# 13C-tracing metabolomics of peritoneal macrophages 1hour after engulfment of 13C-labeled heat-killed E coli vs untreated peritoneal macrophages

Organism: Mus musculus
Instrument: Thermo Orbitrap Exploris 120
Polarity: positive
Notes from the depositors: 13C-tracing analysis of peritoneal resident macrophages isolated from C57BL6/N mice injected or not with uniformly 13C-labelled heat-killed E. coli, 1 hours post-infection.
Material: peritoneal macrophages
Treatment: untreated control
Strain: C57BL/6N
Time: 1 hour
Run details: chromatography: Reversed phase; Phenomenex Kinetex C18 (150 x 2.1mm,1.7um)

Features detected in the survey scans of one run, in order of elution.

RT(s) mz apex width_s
240 143.963 1.1e5 4
240 134.477 1.1e5 8
240 167.486 1.1e5 5
240 142.991 1.1e5 1
240 155.003 9.4e4 4
240 213.983 8.6e4 5
240 163.984 7.0e4 3
240 248.902 1.3e5 8
240 163.491 1.1e5 2
240 480.718 8.3e4 5
240 150.996 7.9e4 4
240 255.939 7.4e4 3
240 88.076 6.9e4 1
240 286.897 6.7e4 4
241 154.993 5.0e5 1
241 201.008 4.3e5 18
241 170.469 2.7e5 7
241 282.910 2.2e5 11
241 145.468 1.4e5 5
241 91.009 8.2e4 2
241 93.004 7.5e4 2
241 131.035 2.1e5 2
241 168.985 9.0e4 2
241 241.998 7.8e4 4
241 148.472 1.1e5 4
241 114.558 8.6e4 2
241 123.055 8.6e4 2
241 365.193 7.4e4 2
241 102.055 7.0e4 2
241 115.964 7.8e5 15
241 96.961 2.4e5 15
241 155.987 2.1e5 2
241 184.485 1.6e5 1
241 220.936 1.3e5 5
241 119.517 1.2e5 5
241 158.957 1.2e5 3
241 157.976 9.7e4 5
241 188.960 8.8e4 1
241 296.860 8.1e4 3
241 176.974 7.7e4 4
242 227.983 8.9e5 17
242 112.520 3.3e5 3
242 242.035 1.3e5 5
242 117.025 8.0e4 2
242 102.010 7.9e4 6
242 306.892 1.7e5 9
242 275.900 1.0e5 4
242 101.012 1.0e5 4
242 246.417 8.5e4 4
242 147.971 1.6e6 14
242 276.897 1.2e6 28
242 234.957 9.8e5 43
242 288.889 1.3e5 2
242 146.961 1.2e5 17
242 78.999 1.0e5 7
242 149.940 9.8e4 3
242 232.961 8.8e4 5
242 241.884 8.1e4 5
242 279.232 6.4e4 2
242 143.959 1.4e5 3
242 206.938 1.1e5 6
242 192.922 9.8e4 23
243 217.998 5.9e5 15
243 302.896 2.5e5 12
243 131.035 1.9e5 2
243 148.472 1.7e5 3
243 160.966 1.6e5 12
243 94.547 1.0e5 5
243 145.930 9.8e4 10
243 208.944 6.9e4 3
243 102.509 6.9e4 5
243 167.944 6.4e4 4
243 128.951 5.1e5 19
243 258.886 2.4e5 11
243 408.788 2.0e5 8
243 190.993 1.6e5 14
243 174.128 7.9e4 1
243 237.221 7.4e4 2
243 170.985 7.1e4 4
243 241.216 7.0e4 2
243 200.985 6.4e4 2
243 156.991 6.7e5 4
243 109.524 5.1e5 3
243 449.814 2.3e5 10
243 274.901 1.9e5 21
243 177.973 1.2e5 14
243 225.987 9.7e4 5
243 263.865 9.0e4 6
243 154.475 8.4e4 2
243 281.385 8.1e4 1
244 146.973 2.2e5 7
244 200.988 1.8e5 8
244 136.463 1.4e5 3
244 278.897 8.6e4 6
244 160.960 8.6e4 9
244 171.034 7.9e4 2
244 208.971 7.0e4 4
244 197.993 4.2e5 14
244 119.029 3.3e5 4
244 174.977 2.8e5 16
